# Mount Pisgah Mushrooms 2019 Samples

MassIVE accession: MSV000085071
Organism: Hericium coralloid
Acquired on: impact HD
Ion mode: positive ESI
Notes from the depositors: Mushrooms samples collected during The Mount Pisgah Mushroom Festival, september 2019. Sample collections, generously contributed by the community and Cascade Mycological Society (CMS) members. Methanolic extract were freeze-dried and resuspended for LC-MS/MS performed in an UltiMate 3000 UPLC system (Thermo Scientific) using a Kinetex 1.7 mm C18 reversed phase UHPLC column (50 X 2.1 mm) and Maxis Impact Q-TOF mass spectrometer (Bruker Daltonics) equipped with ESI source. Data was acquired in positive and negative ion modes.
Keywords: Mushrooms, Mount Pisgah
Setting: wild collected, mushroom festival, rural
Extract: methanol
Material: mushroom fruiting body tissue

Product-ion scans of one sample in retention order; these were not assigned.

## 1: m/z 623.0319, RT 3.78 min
- over 50%: 623.031,540.005
- 15 to 50%: 558.015,477.986,475.990,455.985,393.964
- 4 to 15%: 541.006,457.982,415.966,413.971,351.952,331.944,289.933
- up to 4%: 478.981,395.960,373.955,353.945,290.915,287.935,269.922

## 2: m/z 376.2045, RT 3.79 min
- over 50%: 236.076
- 15 to 50%: 218.064,206.066,203.088
- 4 to 15%: 290.125,248.077,237.078,230.067,222.060,208.079,207.070,204.050,192.049,190.069,188.057,176.047,175.045,161.038
- up to 4%: 358.192,262.098,248.105,231.071,219.076,204.095,189.069,162.031,149.038,121.044

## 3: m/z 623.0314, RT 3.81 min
- over 50%: 623.031,540.003
- 15 to 50%: 558.014,477.985,475.989,455.982,393.964
- 4 to 15%: 541.007,478.984,457.979,452.212,415.967,413.970,408.223,353.947,351.951,331.943,291.929,290.915,289.931
- up to 4%: 156.054

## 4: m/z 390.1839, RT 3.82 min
- over 50%: 236.076
- 4 to 15%: 372.172,244.082,237.079,218.064,206.064,175.043,149.037
- up to 4%: 390.179,373.172,354.158,276.108,258.098,250.055,248.079,238.081,234.061,230.065,219.072,208.081,207.066,204.048,203.089,192.049,190.068,188.053,177.035,176.047

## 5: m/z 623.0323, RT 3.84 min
- over 50%: 623.031,540.003
- 15 to 50%: 558.015,477.986,475.990,455.983,393.962
- 4 to 15%: 541.005,457.980,415.966,413.970,351.951,331.943,289.933,269.923
- up to 4%: 353.946

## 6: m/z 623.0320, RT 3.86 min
- over 50%: 623.032,540.004
- 15 to 50%: 558.014,477.985,475.990,455.983,393.964
- 4 to 15%: 541.006,478.989,457.978,415.968,413.972,373.957,353.947,351.951,333.943,331.945,289.931

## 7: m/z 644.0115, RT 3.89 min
- over 50%: 489.257,471.245
- 15 to 50%: 644.010,490.260,472.252
- 4 to 15%: 642.277,641.287,569.225,491.265,488.271,395.197,347.115,342.204
- up to 4%: 642.356,623.279,605.259,523.219,518.960,516.271,492.913,461.241,422.164,400.207,385.210,384.218,354.197,325.191,300.180

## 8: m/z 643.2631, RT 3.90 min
- over 50%: 643.262,489.256,471.247
- 15 to 50%: 490.258,472.250,394.194
- 4 to 15%: 570.228,569.220,551.214,491.261,473.247,442.218,422.169,400.201,395.197,387.147,385.212,347.112,316.183,218.064
- up to 4%: 641.294,624.294,623.280,488.272,460.233,359.114,354.213,260.076

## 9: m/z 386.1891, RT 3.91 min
- over 50%: 218.065
- 15 to 50%: 340.181,264.071,220.080
- 4 to 15%: 341.183,272.117,258.102,231.096,219.069,192.045,190.066,188.053,149.038,137.041,121.037
- up to 4%: 342.191,284.120,259.101,241.067,236.081,216.068,204.052,189.067,176.050,176.028,174.041,162.069,121.077

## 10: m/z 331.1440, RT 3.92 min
- over 50%: 177.035
- 15 to 50%: 149.038,147.022
- 4 to 15%: 257.105,217.069,178.039,121.041,91.027
- up to 4%: 313.133,285.136,192.050,191.052,189.034,179.051,175.056,171.060,165.037,163.019,162.033,150.042,149.074,145.005,134.012,119.060,119.025,117.009,107.058,105.046

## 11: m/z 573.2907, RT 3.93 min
- over 50%: 573.292
- 15 to 50%: 427.219,417.235
- 4 to 15%: 571.241,556.270,555.265,529.317,515.236,510.257,453.211,444.241,408.225,400.249,400.207,386.193,358.191,354.200,319.104,317.180,316.181,303.081,286.063,218.059,204.053,192.048,187.086,176.053,86.032

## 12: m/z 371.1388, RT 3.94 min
- over 50%: 353.127
- 15 to 50%: 236.078
- 4 to 15%: 371.139,369.118,355.143,354.136,231.097,230.066,218.063,208.078,201.074,100.943,91.024

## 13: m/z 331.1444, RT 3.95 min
- over 50%: 177.035
- 15 to 50%: 149.038,147.022
- 4 to 15%: 257.104,217.069,203.088,189.036,178.039,150.041,121.039,119.024,91.026
- up to 4%: 285.137,253.109,231.086,229.070,207.012,203.052,191.052,179.054,158.985,148.028,147.059,145.004,135.020,134.014,117.011,105.044

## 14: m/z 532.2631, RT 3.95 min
- over 50%: 532.264,529.299
- 15 to 50%: 530.303,386.187,262.059
- 4 to 15%: 516.240,515.240,514.253,486.256,484.278,445.242,444.241,428.221,427.216,403.214,400.252,400.221,387.195,358.193,342.197,316.180,315.196,303.086,279.087,234.064,218.060
- up to 4%: 485.279,443.230

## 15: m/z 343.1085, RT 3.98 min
- over 50%: 207.012
- 15 to 50%: 247.045,158.986
- 4 to 15%: 203.054,191.017,176.999,159.990
- up to 4%: 315.110,273.065,249.052,233.030,231.052,230.051,221.030,219.012,208.014,204.994,192.046,175.058,161.005,138.034,130.988,109.075,95.030,93.042

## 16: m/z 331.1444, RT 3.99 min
- over 50%: 179.015,177.034
- 15 to 50%: 219.050,149.039
- 4 to 15%: 257.107,217.069,203.092,199.056,193.031,192.045,191.057,179.051,178.039,163.020,151.019,148.027,147.023,145.006,135.056,135.021,121.040,109.076,93.042
- up to 4%: 204.053,189.036,180.019,121.078,105.043

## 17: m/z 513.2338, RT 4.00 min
- over 50%: 359.225
- 15 to 50%: 513.232,439.194,360.228,341.212,217.082
- 4 to 15%: 440.196,392.141,391.144,361.231,342.210,314.030,243.100,242.104,235.093,234.061,216.086,216.048,176.052,174.036
- up to 4%: 499.240,358.192,340.181,289.106,261.108,236.098,230.102,214.071

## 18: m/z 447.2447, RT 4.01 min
- over 50%: 447.244
- 15 to 50%: 323.116,284.091
- 4 to 15%: 417.232,408.220,401.236,363.147,349.129,335.114,324.120,277.105
- up to 4%: 402.242,386.187,361.166,358.192,347.154,342.196,336.115,309.099,305.102,296.094,294.109,262.059,234.087,234.060,220.081,218.064,204.047

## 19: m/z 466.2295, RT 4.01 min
- over 50%: 298.107
- 15 to 50%: 422.238,299.111,204.048
- 4 to 15%: 466.227,423.241,400.240,328.181,296.089,283.085,260.116,218.064,205.054,95.032
- up to 4%: 448.213,424.241,421.222,420.223,408.218,342.201,329.185,300.120,297.094,284.090,280.095,262.131,216.048,174.035

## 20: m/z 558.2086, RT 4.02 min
- over 50%: 198.956
- 15 to 50%: 502.156,387.194,386.189
- 4 to 15%: 540.169,510.257,503.154,499.240,484.146,382.190,364.179,343.201,342.198,262.058,218.066,216.968,124.913
- up to 4%: 556.259,541.175,500.160,485.141,434.053,385.248,378.020,368.175,358.194,316.180,199.961

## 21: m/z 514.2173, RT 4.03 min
- over 50%: 342.197
- 15 to 50%: 343.200,218.065
- 4 to 15%: 360.208,219.070
- up to 4%: 361.212,344.204,258.099,244.082,230.066,190.068

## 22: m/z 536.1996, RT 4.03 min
- over 50%: 342.197
- 15 to 50%: 343.200,218.065
- 4 to 15%: 536.198
- up to 4%: 533.247,514.149,444.150,383.195,382.192,364.181,360.210,358.193,344.204,244.084,230.067,219.070,190.068

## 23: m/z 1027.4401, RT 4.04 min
- over 50%: 342.197
- 15 to 50%: 360.208,343.200
- 4 to 15%: 514.217,361.212
- up to 4%: 536.199,517.270,516.268,515.219,496.207,489.256,362.215,344.203

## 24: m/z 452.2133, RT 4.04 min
- over 50%: 408.222
- 15 to 50%: 409.225,284.091
- 4 to 15%: 410.235
- up to 4%: 328.181,324.124,322.145,316.180,310.108,296.091,286.106,285.095,204.048,192.047,95.033

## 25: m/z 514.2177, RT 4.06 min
- over 50%: 342.197
- 15 to 50%: 343.201,218.065
- 4 to 15%: 499.241,360.208,219.070
- up to 4%: 500.247,471.246,470.260,413.236,409.227,408.222,392.143,391.144,387.218,361.213,344.203,316.180,289.106,273.124,258.098,244.081,230.065,190.068

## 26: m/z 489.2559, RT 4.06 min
- over 50%: 489.256
- 15 to 50%: 365.125
- 4 to 15%: 443.250,405.158,391.144,377.128,366.130,354.198,342.204,234.083
- up to 4%: 444.250,403.182,400.206,392.143,389.162,367.136,355.203,351.112,343.203,321.150,319.115,316.177,314.169,260.080,220.079,219.079,218.066,156.056

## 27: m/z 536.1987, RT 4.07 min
- over 50%: 342.197
- 15 to 50%: 343.202,218.065
- 4 to 15%: 536.199,533.245,498.192,471.241,408.225,382.194,344.202
- up to 4%: 534.303,499.195,484.206,472.250,466.193,448.193,444.140,416.172,409.123,398.157,372.141,368.178,364.183,358.190,356.217,244.084,219.069,184.053

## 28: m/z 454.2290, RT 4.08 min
- over 50%: 408.222
- 15 to 50%: 409.225,284.091
- 4 to 15%: 454.229,410.233,328.181,310.109,296.091,285.094,204.048
- up to 4%: 411.240,339.148,324.125,322.145,316.179,286.106,270.072,256.093,216.050,206.065,192.048,95.033

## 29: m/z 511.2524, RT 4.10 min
- over 50%: 342.197,328.180
- 15 to 50%: 343.199,234.060,218.066
- 4 to 15%: 511.255,509.263,389.222,385.133,360.212,359.196,358.189,356.179,340.182,329.185,314.033,245.080,230.068,219.071,216.049,204.049,110.046
- up to 4%: 369.214,268.020,260.111,244.083,236.074,235.064

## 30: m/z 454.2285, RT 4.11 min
- over 50%: 408.221
- 15 to 50%: 409.225,284.091
- 4 to 15%: 454.229,410.235,328.180,285.095,204.048
- up to 4%: 452.222,411.239,339.153,337.198,324.126,310.107,296.093,286.104,269.070,260.116,257.079,256.094,254.083,230.062,216.049,206.062,205.052,192.049,190.032,95.033

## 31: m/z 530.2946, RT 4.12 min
- over 50%: 530.295,328.181
- 15 to 50%: 410.239,329.184
- 4 to 15%: 411.242,407.140,368.213,356.178,316.178,204.048,175.099,158.071
- up to 4%: 513.263,485.256,471.252,447.168,419.138,413.237,408.145,357.181,355.194,354.197,330.181,317.183,286.105,206.064,192.048,112.061

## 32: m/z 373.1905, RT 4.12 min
- over 50%: 341.163
- 15 to 50%: 249.075,246.096
- 4 to 15%: 371.225,356.211,342.167,323.151,250.063,247.102,231.101,204.043,192.985,121.081,110.047
- up to 4%: 371.163,313.094,303.915,86.066

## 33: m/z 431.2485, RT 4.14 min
- over 50%: 431.248,307.118
- 15 to 50%: 316.182,308.120,306.122,261.109
- 4 to 15%: 388.207,385.241,368.229,367.229,342.194,333.135,317.184,307.081,243.097,234.087,194.063,192.048,174.034
- up to 4%: 429.237,386.246,328.181,319.115,293.098,262.113,248.075,220.079,176.052

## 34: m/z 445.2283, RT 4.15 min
- over 50%: 445.228
- 15 to 50%: 321.098
- 4 to 15%: 443.247,427.214,399.220,361.133,359.151,347.114,342.198,333.103,322.102,321.137,316.182,275.086
- up to 4%: 400.220,354.193,320.126,307.081,303.084,301.105,276.092,257.077,230.064,204.051,176.053,174.034,119.062,97.037

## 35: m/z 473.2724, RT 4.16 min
- over 50%: 473.272,414.222,316.180
- 15 to 50%: 415.225,413.238,370.229,368.214,328.181,317.184,290.090,244.082,192.047
- 4 to 15%: 456.246,455.259,410.239,387.222,372.173,371.231,369.219,342.198,332.114,301.170,289.106,286.105,246.098,204.048,113.045,70.034

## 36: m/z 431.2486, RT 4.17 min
- over 50%: 431.248
- 15 to 50%: 307.118
- 4 to 15%: 385.242,347.152,345.172,342.196,333.135,319.119,308.122,261.109,234.085
- up to 4%: 386.244,348.154,346.177,343.203,334.138,331.156,320.122,309.125,306.122,293.101,287.128,278.112,264.074,262.115,220.081,219.071,218.065

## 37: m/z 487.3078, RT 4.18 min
- over 50%: 485.261,414.224,413.236,382.232,316.180
- 15 to 50%: 428.237,427.253,415.226,384.244,383.231,370.228,368.213,361.131,342.196,328.181,317.184,290.091,289.105,204.048,192.046
- 4 to 15%: 445.231,429.243,424.252,369.219,329.186,301.167,300.123,258.100

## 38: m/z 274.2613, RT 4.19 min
- over 50%: 274.261
- 15 to 50%: 256.249
- 4 to 15%: 106.060,88.047
- up to 4%: 257.253,230.232,212.221,102.064,91.024,71.055,70.035

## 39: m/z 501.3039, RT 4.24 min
- over 50%: 501.304,414.222
- 15 to 50%: 415.225,413.238,370.229,368.213,316.181
- 4 to 15%: 485.280,484.276,456.245,410.236,379.147,378.146,372.174,371.236,369.223,342.201,328.181,317.183,290.092,289.107,286.108,246.100,244.082,206.066,204.052,192.047
- up to 4%: 411.228

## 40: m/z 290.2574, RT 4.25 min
- over 50%: 242.233
- 15 to 50%: 290.256,88.047
- 4 to 15%: 272.244,243.236,118.063
- up to 4%: 273.246,228.217,122.056

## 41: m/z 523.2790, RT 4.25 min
- over 50%: 523.278
- 4 to 15%: 477.272,425.167,400.151,399.150
- up to 4%: 478.274,455.211,439.180,438.202,437.202,435.232,434.231,412.154,411.149,407.222,370.228,365.145,360.201,359.224,356.177,342.209,284.079,254.069,235.092,234.086,232.045,218.064,204.050

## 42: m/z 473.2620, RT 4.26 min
- over 50%: 473.261
- 15 to 50%: 349.129
- 4 to 15%: 471.246,456.216,455.216,427.252,414.225,413.242,410.221,409.222,375.146,373.129,361.128,350.136,342.193,328.109,310.102,303.221,273.114,257.116,234.063,175.095,173.076,161.075,140.045,131.062,93.042,81.043

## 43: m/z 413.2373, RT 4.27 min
- over 50%: 289.106
- 15 to 50%: 413.237,290.110
- 4 to 15%: 243.098
- up to 4%: 367.229,329.141,327.160,315.124,301.107,291.112,275.089,274.082,260.100,259.094,245.114,244.103

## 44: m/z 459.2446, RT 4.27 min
- over 50%: 459.245,335.114
- 15 to 50%: 413.238,342.197,336.117
- 4 to 15%: 414.241,373.164,369.210,361.134,347.113,343.200,289.107,262.086,218.064,191.065
- up to 4%: 416.233,375.146,374.183,337.120,321.101,317.107,303.085,243.095,220.043,191.086,173.077,142.064,95.060

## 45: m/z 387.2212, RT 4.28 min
- over 50%: 387.220,263.089
- 15 to 50%: 289.105,275.091,264.092,174.035
- 4 to 15%: 341.212,303.122,301.143,276.096,249.071,217.079,190.057,186.036,177.052,176.051
- up to 4%: 317.149,290.116,287.128,250.080,245.076,245.026,234.080,219.069,218.067,216.083,200.056,191.014

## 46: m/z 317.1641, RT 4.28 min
- over 50%: 177.035
- 15 to 50%: 195.048,147.022
- 4 to 15%: 300.050,191.054,178.039,149.038,148.024
- up to 4%: 299.151,231.083,219.084,217.070,196.053,193.029,179.047,167.049,165.034,163.091,160.017,146.978,145.004,137.033,125.073,123.092,121.074,121.040,91.024,81.041

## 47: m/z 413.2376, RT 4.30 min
- over 50%: 289.106
- 15 to 50%: 413.237,290.110
- 4 to 15%: 243.098
- up to 4%: 329.140,328.179,327.162,315.124,301.106,291.115,275.090,274.081,260.100,259.096,245.116,244.101

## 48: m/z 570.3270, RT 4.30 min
- over 50%: 570.325,473.270,410.237,316.180
- 15 to 50%: 474.275,455.259,413.237,411.242,368.214,354.195
- 4 to 15%: 511.274,473.200,469.265,456.257,438.225,414.230,412.247,400.204,399.221,395.225,369.207,328.181,317.182,314.164,289.105,286.106,112.061,70.035

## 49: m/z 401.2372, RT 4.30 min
- over 50%: 401.237
- 15 to 50%: 289.107,277.107,276.075
- 4 to 15%: 328.183,317.139,315.161,303.122,300.114,288.076,278.109,263.090,260.088,248.040,204.050,191.060,191.013,182.063
- up to 4%: 363.175,354.195,315.199,302.099,275.095,274.104,246.074,218.065,192.052,174.034

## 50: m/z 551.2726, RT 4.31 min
- over 50%: 370.230
- 15 to 50%: 551.274,371.233
- 4 to 15%: 354.200,246.098
- up to 4%: 505.263,487.241,453.160,434.226,427.142,400.206,398.224,387.224,372.236,369.210,355.205,230.067

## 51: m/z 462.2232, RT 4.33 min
- over 50%: 294.101
- 15 to 50%: 416.217,340.108,335.149,316.180,296.113,295.103,264.088,192.048
- 4 to 15%: 460.250,459.278,459.244,417.221,398.187,370.188,348.152,342.197,336.148,335.118,317.185,297.120,289.144,276.088,274.059,266.105,265.091,204.051,191.018
